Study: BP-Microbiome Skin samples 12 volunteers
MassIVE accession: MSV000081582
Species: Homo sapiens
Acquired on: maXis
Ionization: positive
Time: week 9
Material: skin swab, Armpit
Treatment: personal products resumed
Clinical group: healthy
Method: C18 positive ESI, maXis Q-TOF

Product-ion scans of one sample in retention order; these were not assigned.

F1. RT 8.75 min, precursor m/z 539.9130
101.0958 37
115.1107 100
116.1191 57
117.0903 70
133.0824 41
173.1553 58
175.1347 51
185.1379 50
185.8798 38
200.1081 35
231.1999 40
251.1876 41
266.1715 34
280.8228 33
328.2544 42
339.0274 33
347.2780 36
369.2550 60
370.7846 33
387.2823 34
481.3912 37
537.9940 34

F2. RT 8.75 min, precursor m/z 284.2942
116.9732 38
139.1140 26
185.9720 28
212.1019 10
216.9203 25
226.9502 25
241.2778 33
261.2389 20
265.2188 20
266.2947 30
267.1129 14
279.9041 18
284.2979 100

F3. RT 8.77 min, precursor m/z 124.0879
123.0926 51
124.0349 30
124.0517 36
124.0857 100
124.1580 15

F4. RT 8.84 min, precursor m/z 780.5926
99.0830 42
115.0802 45
115.1143 56
117.0935 100
145.0636 44
159.1122 47
173.1527 71
174.1588 53
175.1597 57
214.1592 49
231.1982 52
301.1347 42
316.8476 48
342.7818 48
346.7886 57
473.8616 73
519.7668 46
530.7099 42
543.3691 57
546.7199 47
615.8100 45
772.0887 47

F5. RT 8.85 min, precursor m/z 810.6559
90.9767 100
140.0709 36
147.0986 38
226.9500 52
241.2126 43
255.2338 56
301.1726 39
301.2762 45
309.0128 38
344.7684 34
354.8926 45
366.8214 43
412.4250 38
427.0167 48
440.8722 39
498.9017 37
512.8288 36
550.5613 57
628.7576 48
806.5829 38
806.6281 34
810.6644 79

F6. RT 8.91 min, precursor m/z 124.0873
107.0615 10
124.0868 100

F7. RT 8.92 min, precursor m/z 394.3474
90.9798 51
120.9865 18
158.9668 33
172.1211 15
184.8883 22
185.0213 20
185.1431 20
185.8958 14
219.2333 26
221.2275 17
226.9559 18
239.9268 18
240.9008 18
266.8493 14
288.9216 29
322.2524 22
323.2621 27
326.3657 13
333.0325 15
346.7848 32
392.2581 21
394.3462 100

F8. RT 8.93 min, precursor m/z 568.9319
101.0977 49
115.1133 84
133.0868 42
135.1010 42
173.1544 96
174.1474 42
175.1369 40
214.1534 49
226.9577 47
231.1973 60
233.1749 50
239.1393 44
262.2484 43
269.7238 100
314.2642 43
325.2320 40
353.7999 57
356.7788 52
436.3053 43
536.9932 76
552.4967 53
568.9266 44

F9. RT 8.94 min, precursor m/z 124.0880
75.0095 5
124.0856 100

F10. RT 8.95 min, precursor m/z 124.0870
83.0605 9
124.0860 100

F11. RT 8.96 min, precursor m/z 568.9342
76.0808 21
78.0809 22
86.1026 21
101.0980 24
115.1134 80
116.1160 31
173.1555 100
175.1325 24
214.1737 21
231.1990 23
232.1817 24
251.1904 21
270.2079 21
284.8275 21
289.2360 33
298.7351 26
299.2335 27
306.8953 24
327.1924 22
349.2640 22
408.2893 22
442.3051 24

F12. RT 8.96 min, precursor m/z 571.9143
76.0721 34
81.0276 32
99.0791 36
111.0787 32
115.1098 50
117.0917 86
153.1264 31
157.1524 51
173.1558 100
174.1596 36
184.8916 37
185.1352 34
197.9624 31
216.9757 30
233.1744 38
234.1973 36
242.9044 33
243.1709 30
272.1918 56
280.2630 39
282.2901 33
399.8340 33
